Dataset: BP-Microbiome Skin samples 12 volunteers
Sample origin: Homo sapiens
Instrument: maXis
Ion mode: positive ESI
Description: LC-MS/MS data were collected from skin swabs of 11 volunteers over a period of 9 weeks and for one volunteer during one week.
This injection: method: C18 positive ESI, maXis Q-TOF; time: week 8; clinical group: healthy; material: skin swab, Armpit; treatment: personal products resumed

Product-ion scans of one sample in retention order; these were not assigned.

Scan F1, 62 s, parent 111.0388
{"peakList": [[79.021, 67], [87.003, 76], [88.020, 99], [96.063, 59], [99.016, 100], [100.029, 65], [107.000, 32]]}

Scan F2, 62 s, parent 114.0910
{"peakList": [[84.928, 3], [114.095, 100]]}

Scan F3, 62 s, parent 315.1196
{"peakList": [[149.058, 100], [149.134, 42], [153.053, 74], [192.988, 50], [221.137, 28], [227.059, 22], [237.190, 42], [272.259, 5], [279.161, 55], [281.281, 53], [298.899, 28]]}

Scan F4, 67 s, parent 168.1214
{"peakList": [[116.967, 54], [121.973, 59], [130.824, 5], [131.925, 47], [131.966, 39], [137.042, 58], [151.080, 25], [151.097, 100]]}

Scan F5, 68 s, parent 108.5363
{"peakList": [[87.002, 35], [97.516, 36], [98.510, 100], [98.526, 34], [99.531, 42], [99.646, 11]]}

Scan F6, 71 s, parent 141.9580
{"peakList": [[88.952, 100], [97.065, 56], [97.098, 49], [98.059, 33], [99.956, 37], [104.953, 50], [106.961, 37], [106.979, 43], [125.057, 60], [141.956, 28]]}

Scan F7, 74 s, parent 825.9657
{"peakList": [[191.954, 21], [201.916, 24], [220.110, 20], [228.914, 23], [245.891, 22], [261.906, 20], [263.904, 47], [268.875, 21], [337.104, 20], [337.900, 21], [359.902, 20], [427.921, 23], [463.135, 21], [487.943, 20], [503.933, 19], [622.103, 19], [676.381, 19], [825.954, 100]]}

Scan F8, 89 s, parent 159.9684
{"peakList": [[97.966, 30], [98.966, 11], [113.962, 39], [117.960, 29], [125.106, 28], [131.967, 36], [139.978, 28], [140.961, 36], [141.095, 46], [141.959, 62], [147.968, 27], [148.981, 37], [157.971, 30], [159.968, 100]]}

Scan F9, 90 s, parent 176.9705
{"peakList": [[132.947, 36], [141.959, 58], [152.969, 39], [158.957, 33], [159.968, 100]]}

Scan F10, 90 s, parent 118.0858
{"peakList": [[99.043, 21], [118.085, 100]]}

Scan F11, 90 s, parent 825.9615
{"peakList": [[181.023, 16], [236.932, 16], [245.929, 16], [247.888, 34], [263.905, 29], [312.903, 16], [339.887, 16], [391.042, 22], [453.949, 16], [470.911, 13], [583.940, 15], [588.708, 19], [684.834, 15], [693.940, 13], [799.686, 13], [822.028, 20], [822.068, 14], [825.960, 100]]}

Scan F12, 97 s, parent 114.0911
{"peakList": [[96.084, 17], [114.091, 100]]}

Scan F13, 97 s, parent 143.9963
{"peakList": [[84.957, 100], [126.994, 54], [127.122, 9]]}

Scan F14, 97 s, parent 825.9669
{"peakList": [[231.944, 18], [246.919, 20], [263.908, 18], [264.900, 17], [266.877, 16], [301.941, 17], [327.969, 14], [341.928, 15], [443.812, 17], [454.937, 14], [577.963, 14], [581.936, 22], [626.857, 14], [695.941, 14], [730.847, 20], [737.688, 16], [773.007, 16], [825.960, 100]]}

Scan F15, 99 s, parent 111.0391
{"peakList": [[88.024, 100], [96.016, 74], [99.012, 69]]}

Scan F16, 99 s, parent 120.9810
{"peakList": [[79.016, 36], [81.520, 41], [84.960, 100], [90.526, 46], [99.530, 86], [100.531, 33], [102.532, 33], [102.971, 34]]}

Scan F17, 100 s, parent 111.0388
{"peakList": [[79.016, 86], [87.001, 95], [97.026, 100], [99.028, 95]]}

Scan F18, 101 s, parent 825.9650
{"peakList": [[222.007, 16], [233.087, 16], [245.896, 16], [266.882, 13], [268.878, 19], [336.896, 14], [384.996, 15], [447.917, 13], [467.926, 16], [572.319, 17], [581.936, 15], [611.243, 14], [636.495, 17], [693.956, 19], [707.651, 13], [719.375, 19], [822.022, 18], [825.959, 100]]}

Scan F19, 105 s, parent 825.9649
{"peakList": [[227.938, 26], [245.899, 23], [263.906, 26], [333.950, 28], [372.999, 20], [426.893, 19], [429.914, 21], [433.967, 28], [469.932, 21], [581.922, 25], [582.906, 25], [583.938, 21], [595.844, 23], [649.176, 19], [694.890, 27], [695.936, 25], [823.009, 22], [825.963, 100]]}

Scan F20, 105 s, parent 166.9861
{"peakList": [[84.957, 31], [130.967, 46], [138.985, 32], [148.036, 18], [148.978, 41], [149.087, 36], [151.096, 45], [158.034, 9], [166.989, 100]]}

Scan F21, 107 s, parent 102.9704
{"peakList": [[88.023, 100], [97.032, 51]]}

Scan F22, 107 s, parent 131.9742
{"peakList": [[99.016, 42], [113.938, 33], [113.963, 100], [114.104, 18], [119.146, 63], [131.974, 47]]}

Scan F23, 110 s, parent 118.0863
{"peakList": [[99.079, 10], [118.087, 100]]}

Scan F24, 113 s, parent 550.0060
{"peakList": [[166.938, 34], [247.936, 39], [250.947, 56], [344.871, 37], [370.034, 62], [388.997, 37], [395.691, 37], [403.100, 59], [425.019, 46], [446.744, 49], [447.152, 39], [509.240, 44], [526.988, 100], [527.506, 49], [528.017, 40], [539.019, 34], [544.182, 33], [547.163, 39]]}

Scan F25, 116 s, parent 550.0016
{"peakList": [[115.961, 38], [133.974, 39], [279.118, 29], [280.945, 33], [306.108, 40], [325.956, 23], [331.007, 39], [395.837, 19], [425.072, 29], [471.913, 32], [492.820, 28], [526.985, 100], [527.483, 29], [538.486, 41], [542.736, 27], [547.112, 35], [547.526, 52], [548.266, 40]]}

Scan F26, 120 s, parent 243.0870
{"peakList": [[100.061, 8], [107.082, 76], [135.041, 60], [137.059, 82], [140.047, 82], [149.095, 65], [149.980, 17], [155.075, 92], [155.084, 100], [173.083, 83], [178.085, 47], [181.047, 39], [181.079, 64], [185.087, 72], [193.047, 50], [197.070, 25], [197.173, 57], [225.075, 74]]}

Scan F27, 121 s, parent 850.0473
{"peakList": [[245.930, 32], [254.978, 32], [333.007, 25], [370.975, 23], [379.036, 24], [403.971, 25], [468.258, 26], [483.037, 26], [523.964, 45], [543.965, 27], [563.989, 23], [757.894, 28], [789.968, 25], [808.001, 100], [808.152, 28], [809.009, 69], [847.935, 23], [850.045, 75]]}

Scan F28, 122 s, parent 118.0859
{"peakList": [[75.037, 27], [118.086, 100]]}

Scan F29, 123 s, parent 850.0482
{"peakList": [[80.949, 26], [236.960, 28], [288.002, 23], [319.954, 35], [439.996, 31], [440.981, 25], [461.003, 24], [471.964, 25], [675.983, 32], [688.162, 23], [703.016, 30], [708.773, 24], [807.999, 100], [809.009, 36], [809.052, 29], [809.995, 26], [841.285, 23], [850.052, 35]]}

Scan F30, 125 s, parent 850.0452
{"peakList": [[132.107, 26], [223.096, 27], [324.046, 25], [332.996, 27], [349.955, 21], [479.835, 34], [635.613, 27], [655.979, 22], [662.105, 24], [675.982, 46], [677.094, 22], [727.085, 23], [775.707, 29], [789.393, 29], [791.835, 24], [807.997, 83], [809.045, 32], [850.041, 100]]}

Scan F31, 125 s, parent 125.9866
{"peakList": [[97.008, 100], [100.996, 8], [108.958, 60]]}

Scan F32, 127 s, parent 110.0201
{"peakList": [[87.003, 75], [88.022, 100], [96.012, 91], [98.972, 77], [99.071, 12], [101.008, 29]]}

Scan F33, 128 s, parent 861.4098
{"peakList": [[201.061, 48], [223.036, 34], [251.063, 42], [252.072, 33], [275.157, 31], [297.149, 41], [309.009, 32], [336.090, 37], [401.900, 38], [416.123, 35], [417.126, 45], [460.180, 37], [502.190, 37], [587.265, 63], [588.258, 100], [589.258, 32], [717.224, 34], [820.582, 36]]}

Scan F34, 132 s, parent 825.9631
{"peakList": [[245.889, 41], [261.916, 23], [263.909, 26], [265.894, 22], [268.878, 22], [324.998, 27], [358.892, 25], [414.062, 17], [467.931, 22], [469.935, 18], [555.336, 18], [581.922, 25], [583.929, 34], [622.416, 20], [646.252, 18], [693.949, 30], [790.845, 24], [825.964, 100]]}

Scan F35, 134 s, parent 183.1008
{"peakList": [[81.067, 41], [97.966, 54], [98.068, 41], [107.954, 40], [111.079, 44], [113.963, 85], [130.963, 40], [131.974, 75], [141.957, 46], [141.982, 41], [148.106, 5], [159.901, 33], [159.968, 100], [160.974, 54], [164.157, 34], [167.089, 15], [177.976, 47], [183.099, 79]]}

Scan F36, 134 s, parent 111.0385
{"peakList": [[79.018, 76], [99.011, 100], [109.037, 19]]}

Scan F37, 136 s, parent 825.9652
{"peakList": [[241.934, 18], [242.061, 22], [268.924, 18], [279.082, 17], [326.110, 18], [328.981, 22], [373.218, 20], [376.907, 19], [381.948, 17], [419.822, 16], [443.121, 27], [449.918, 20], [515.440, 26], [581.931, 20], [586.035, 20], [695.960, 23], [781.132, 19], [825.964, 100]]}

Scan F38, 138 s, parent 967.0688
{"peakList": [[120.985, 22], [227.941, 22], [304.091, 24], [320.897, 19], [355.960, 23], [379.013, 19], [502.163, 19], [514.096, 21], [589.032, 24], [591.964, 29], [701.920, 23], [803.024, 19], [817.817, 30], [833.313, 20], [840.542, 21], [922.004, 100], [922.999, 27], [961.863, 21]]}

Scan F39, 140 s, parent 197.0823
{"peakList": [[105.074, 50], [109.064, 28], [125.056, 54], [141.940, 4], [151.040, 99], [151.070, 42], [151.109, 11], [152.054, 12], [174.982, 23], [179.068, 100], [181.093, 39], [186.787, 4]]}

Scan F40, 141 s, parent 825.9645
{"peakList": [[264.890, 28], [317.895, 36], [350.926, 31], [351.828, 30], [355.912, 29], [381.005, 29], [405.078, 27], [419.863, 42], [439.963, 40], [469.916, 42], [483.964, 27], [502.863, 28], [546.773, 32], [685.038, 33], [693.947, 37], [711.284, 45], [726.962, 37], [825.971, 100]]}

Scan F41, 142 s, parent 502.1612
{"peakList": [[158.962, 21], [185.077, 20], [186.089, 14], [197.047, 21], [243.120, 18], [247.072, 15], [271.073, 18], [281.135, 16], [301.089, 32], [313.097, 15], [317.073, 16], [319.929, 20], [367.099, 19], [400.391, 23], [446.164, 18], [471.106, 19], [500.249, 15], [502.161, 100]]}

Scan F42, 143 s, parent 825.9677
{"peakList": [[227.926, 64], [245.900, 66], [258.967, 64], [262.891, 73], [264.991, 69], [334.921, 61], [359.898, 55], [449.914, 52], [449.947, 52], [450.846, 86], [538.830, 61], [543.955, 71], [631.100, 51], [659.688, 51], [789.963, 62], [822.017, 60], [823.055, 51], [825.963, 100]]}

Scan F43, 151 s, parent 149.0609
{"peakList": [[132.000, 100]]}

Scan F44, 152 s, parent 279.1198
{"peakList": [[95.049, 37], [105.066, 41], [117.069, 38], [124.083, 37], [149.020, 58], [151.074, 45], [169.089, 43], [169.128, 33], [175.084, 38], [194.087, 31], [218.106, 42], [221.117, 36], [233.145, 42], [242.138, 39], [243.024, 35], [243.122, 100], [244.129, 32], [245.148, 31]]}

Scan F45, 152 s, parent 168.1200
{"peakList": [[123.081, 34], [131.932, 40], [136.145, 4], [151.014, 17], [151.096, 100], [155.999, 27]]}

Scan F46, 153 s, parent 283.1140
{"peakList": [[95.051, 43], [99.041, 40], [108.867, 5], [111.043, 35], [142.939, 21], [152.056, 54], [161.062, 40], [165.070, 30], [217.097, 44], [219.208, 23], [249.145, 17], [266.011, 28], [283.111, 100]]}

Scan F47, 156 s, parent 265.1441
{"peakList": [[118.075, 36], [120.980, 28], [131.088, 31], [155.101, 48], [176.999, 44], [193.083, 33], [196.955, 33], [196.975, 18], [213.112, 17], [219.132, 19], [231.125, 100], [245.946, 32], [246.180, 35], [249.136, 41], [249.277, 14], [251.791, 27], [265.146, 58]]}

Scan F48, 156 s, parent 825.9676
{"peakList": [[236.058, 31], [259.979, 35], [263.897, 52], [264.890, 29], [274.926, 34], [311.239, 39], [339.935, 38], [423.005, 32], [527.072, 35], [574.871, 35], [582.906, 29], [598.984, 32], [662.233, 34], [735.946, 37], [752.159, 32], [781.126, 44], [822.029, 43], [825.970, 100]]}

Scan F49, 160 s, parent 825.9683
{"peakList": [[229.056, 25], [245.899, 26], [265.898, 20], [299.934, 23], [337.904, 21], [369.006, 31], [469.907, 26], [479.200, 25], [524.073, 24], [536.124, 28], [601.146, 23], [603.077, 20], [649.161, 20], [694.005, 26], [695.525, 26], [719.050, 21], [762.196, 20], [825.967, 100]]}

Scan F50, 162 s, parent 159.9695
{"peakList": [[97.065, 29], [97.966, 21], [113.970, 25], [137.991, 35], [139.058, 36], [143.084, 14], [144.008, 32], [149.861, 24], [159.972, 100]]}

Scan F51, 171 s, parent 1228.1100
{"peakList": [[220.072, 56], [230.786, 27], [238.082, 51], [289.093, 22], [307.110, 100], [308.116, 42], [308.150, 27], [321.139, 21], [345.004, 27], [362.172, 25], [515.182, 23], [597.821, 25], [761.115, 23], [826.920, 22], [922.014, 84], [923.000, 46], [1009.643, 25], [1087.678, 21]]}

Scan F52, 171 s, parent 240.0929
{"peakList": [[125.095, 56], [126.090, 18], [147.077, 76], [163.077, 79], [200.196, 37], [217.065, 100], [219.011, 52], [221.069, 51], [221.114, 17], [223.119, 83], [226.820, 8]]}

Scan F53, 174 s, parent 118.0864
{"peakList": [[99.079, 14], [99.950, 14], [100.021, 13], [105.066, 5], [118.088, 100]]}

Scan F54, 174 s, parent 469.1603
{"peakList": [[115.110, 44], [136.074, 41], [155.074, 32], [181.050, 38], [181.082, 46], [182.092, 37], [199.053, 33], [241.088, 37], [249.117, 36], [269.126, 39], [279.188, 43], [347.150, 82], [383.119, 34], [397.147, 37], [408.997, 40], [421.183, 36], [422.183, 57], [469.157, 100]]}

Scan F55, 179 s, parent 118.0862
{"peakList": [[98.958, 19], [118.087, 100]]}

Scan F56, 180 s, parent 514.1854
{"peakList": [[149.061, 14], [155.072, 16], [181.048, 100], [182.049, 10], [183.059, 13], [199.063, 23], [265.085, 15], [273.116, 8], [278.116, 11], [283.085, 21], [301.113, 21], [333.148, 9], [342.090, 14], [343.101, 24], [400.136, 11], [455.230, 13], [455.306, 10], [504.107, 14]]}

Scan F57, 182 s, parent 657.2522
{"peakList": [[126.052, 47], [153.069, 27], [199.106, 27], [211.076, 48], [228.105, 87], [229.116, 26], [272.122, 36], [273.110, 39], [273.865, 29], [288.127, 28], [290.132, 27], [311.077, 29], [316.126, 51], [477.186, 100], [478.192, 85], [485.487, 37], [540.668, 27], [620.151, 29]]}

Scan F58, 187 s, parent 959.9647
{"peakList": [[126.026, 48], [155.989, 64], [234.035, 45], [247.935, 55], [287.058, 60], [387.160, 45], [406.816, 40], [491.017, 56], [504.839, 59], [539.079, 50], [564.107, 41], [571.297, 45], [609.489, 45], [632.359, 45], [676.618, 40], [694.204, 50], [957.991, 75], [959.972, 100]]}

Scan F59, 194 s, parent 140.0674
{"peakList": [[84.958, 100], [102.970, 30], [104.962, 13], [109.018, 37], [113.106, 13], [116.965, 34], [121.022, 32], [121.039, 9], [132.137, 14], [140.065, 84]]}

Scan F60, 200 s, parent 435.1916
{"peakList": [[139.049, 17], [193.080, 16], [202.082, 16], [219.102, 17], [247.091, 18], [249.142, 20], [259.172, 18], [271.060, 18], [284.189, 17], [291.013, 19], [339.136, 18], [374.133, 25], [383.239, 18], [385.164, 19], [400.148, 16], [417.140, 19], [433.305, 21], [435.191, 100]]}
